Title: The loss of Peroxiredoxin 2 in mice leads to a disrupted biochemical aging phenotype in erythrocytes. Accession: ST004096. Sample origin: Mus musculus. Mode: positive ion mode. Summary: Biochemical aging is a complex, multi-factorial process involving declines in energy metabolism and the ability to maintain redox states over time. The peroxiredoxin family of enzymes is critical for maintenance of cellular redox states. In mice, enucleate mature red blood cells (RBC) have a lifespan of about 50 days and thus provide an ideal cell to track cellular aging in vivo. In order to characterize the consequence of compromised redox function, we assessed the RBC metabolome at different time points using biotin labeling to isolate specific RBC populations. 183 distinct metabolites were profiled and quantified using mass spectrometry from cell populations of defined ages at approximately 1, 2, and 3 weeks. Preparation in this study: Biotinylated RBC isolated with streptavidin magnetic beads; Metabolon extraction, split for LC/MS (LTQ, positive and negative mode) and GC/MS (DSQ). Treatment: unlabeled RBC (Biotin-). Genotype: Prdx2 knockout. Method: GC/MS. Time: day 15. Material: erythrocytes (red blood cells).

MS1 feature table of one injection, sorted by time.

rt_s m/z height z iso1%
938 146.3 1.2e5 - -
938 279.9 7.7e4 - -
938 119.0 9.2e4 - -
938 239.2 6.9e4 - -
939 177.0 9.9e4 - -
939 179.1 7.1e4 - -
939 222.3 6.5e4 - -
939 57.1 7.5e4 - -
939 97.0 1.2e5 - -
939 95.3 6.3e4 - -
940 72.4 2.4e5 - -
940 399.0 8.3e4 - -
940 251.1 6.7e4 - -
940 131.1 6.5e4 - -
940 96.1 2.4e5 - -
940 59.1 7.0e4 - -
940 221.1 2.0e5 - -
940 428.8 1.1e5 - -
940 134.3 7.5e4 - -
941 311.1 7.6e4 - -
941 189.1 6.2e4 - -
941 249.1 1.1e5 - -
941 295.2 7.0e4 - -
941 253.1 6.4e4 - -
941 357.2 6.5e4 - -
941 146.4 1.4e5 - -
941 265.1 1.3e5 - -
942 191.8 8.3e4 - -
942 342.6 8.3e4 - -
942 190.5 9.7e4 - -
942 210.1 7.8e4 - -
943 280.4 1.5e5 - -
943 223.2 8.1e4 - -
943 222.2 7.0e4 - -
943 313.1 6.2e4 - -
943 327.9 8.5e4 - -
943 132.3 1.0e5 - -
943 429.7 6.6e4 - -
944 55.2 7.6e4 - -
944 190.0 7.8e4 - -
944 279.8 7.8e4 - -
944 133.2 1.9e5 - -
944 205.5 1.4e5 - -
944 178.2 6.2e4 - -
945 325.0 1.6e5 - -
945 430.3 8.3e4 - -
945 284.2 6.4e4 - -
945 268.2 6.4e4 - -
946 95.7 1.2e5 - -
946 80.9 6.9e4 - -
946 326.0 6.4e4 - -
946 414.8 6.2e4 - -
946 342.1 2.1e5 - -
946 146.4 8.3e4 - -
946 59.1 8.2e4 - -
946 72.4 2.1e5 - -
947 190.8 1.9e5 - -
947 77.1 7.6e4 - -
947 429.2 1.6e5 - -
948 134.7 8.0e4 - -
948 97.0 7.3e4 - -
948 145.9 7.2e4 - -
949 430.1 8.5e4 - -
949 96.4 1.5e5 - -
950 340.2 9.5e4 - -
950 251.1 8.3e4 - -
950 131.0 7.2e4 - -
950 119.0 6.9e4 - -
950 204.3 9.3e4 - -
950 252.8 8.9e4 - -
950 326.1 8.7e4 - -
950 311.9 7.7e4 - -
951 205.0 1.4e5 - -
951 249.1 1.1e5 - -
951 146.3 8.6e4 - -
951 311.2 2.1e5 - -
951 135.1 1.1e5 - -
951 72.1 9.5e4 - -
951 210.2 8.4e4 - -
951 340.0 7.5e4 - -
951 163.0 6.4e4 - -
951 415.1 9.3e4 - -
952 176.8 7.8e4 - -
952 129.1 1.5e5 - -
952 313.2 8.1e4 - -
952 401.1 7.8e4 - -
952 312.3 1.5e5 - -
952 340.2 1.2e5 - -
952 77.0 6.3e4 - -
953 57.2 7.3e4 - -
953 71.2 6.7e4 - -
953 80.9 6.2e4 - -
953 266.1 1.1e5 - -
953 96.9 1.1e5 - -
954 357.1 6.2e4 - -
954 222.2 8.0e4 - -
954 134.0 7.2e4 - -
954 132.8 1.9e5 - -
955 78.7 7.1e4 - -
955 89.3 6.3e4 - -
955 355.3 1.2e5 - -
955 295.1 7.0e4 - -
955 210.2 8.5e4 - -
955 279.8 8.0e4 - -
956 149.1 6.6e4 - -
956 189.0 6.6e4 - -
956 430.0 7.8e4 - -
957 309.2 8.6e4 - -
957 415.3 8.0e4 - -
957 266.1 7.0e4 - -
957 135.1 1.0e5 - -
957 57.2 1.0e5 - -
957 72.0 9.1e4 - -
958 131.2 7.5e4 - -
958 133.5 8.2e4 - -
958 117.0 7.2e4 - -
958 251.0 7.0e4 - -
958 190.4 1.4e5 - -
958 340.1 8.2e4 - -
958 401.1 7.1e4 - -
958 399.2 6.4e4 - -
958 196.3 6.2e4 - -
959 297.4 6.4e4 - -
959 428.9 8.1e4 - -
959 192.4 8.4e4 - -
960 268.1 6.8e4 - -
960 355.1 1.7e5 - -
960 326.2 6.6e4 - -
960 264.5 6.2e4 - -
960 72.0 1.1e5 - -
960 146.2 8.1e4 - -
961 251.1 7.2e4 - -
961 280.5 1.8e5 - -
961 197.1 8.4e4 1 24
962 328.0 9.2e4 - -
962 356.1 7.6e4 - -
962 339.5 6.8e4 - -
962 96.8 7.5e4 - -
962 135.0 7.1e4 - -
962 132.6 1.1e5 - -
962 280.0 1.1e5 - -
962 149.2 6.7e4 - -
962 325.4 7.8e4 - -
962 416.1 6.1e4 - -
963 253.1 7.0e4 - -
963 95.3 9.8e4 - -
963 97.1 7.9e4 - -
963 430.1 7.9e4 - -
963 280.4 1.4e5 - -
964 179.0 6.5e4 - -
964 343.1 1.2e5 - -
964 249.0 9.5e4 - -
964 415.1 1.3e5 - -
964 177.2 9.7e4 - -
964 210.2 8.4e4 - -
964 71.1 6.2e4 - -
965 203.5 8.9e4 - -
965 103.2 8.6e4 - -
965 295.2 8.3e4 - -
965 69.2 6.2e4 - -
965 264.9 1.3e5 - -
965 325.4 9.9e4 - -
965 324.4 6.5e4 - -
965 268.2 6.4e4 - -
966 204.4 8.3e4 - -
966 220.3 6.9e4 - -
966 431.1 6.2e4 - -
966 95.6 1.2e5 - -
966 190.2 8.1e4 - -
966 133.4 7.6e4 - -
966 250.9 7.3e4 - -
967 177.0 1.2e5 - -
967 328.2 7.0e4 - -
967 342.0 1.5e5 - -
968 343.9 6.6e4 - -
968 354.2 6.1e4 - -
968 219.4 6.9e4 - -
969 279.7 6.2e4 - -
969 324.7 1.2e5 - -
969 205.2 1.9e5 - -
969 383.1 6.5e4 - -
969 357.1 6.1e4 - -
970 148.3 1.5e5 - -
970 430.2 7.9e4 - -
970 401.1 7.0e4 - -
970 340.4 9.4e4 - -
970 221.2 1.9e5 - -
970 77.0 8.1e4 - -
971 117.1 7.4e4 - -
971 265.1 1.7e5 - -
971 146.2 7.9e4 - -
971 165.2 7.5e4 - -
971 223.1 7.4e4 - -
972 191.3 2.3e5 - -
972 221.2 1.6e5 - -
972 132.7 1.9e5 - -
972 249.1 1.2e5 - -
972 95.3 8.0e4 - -
972 119.1 6.8e4 - -
973 343.8 7.3e4 - -
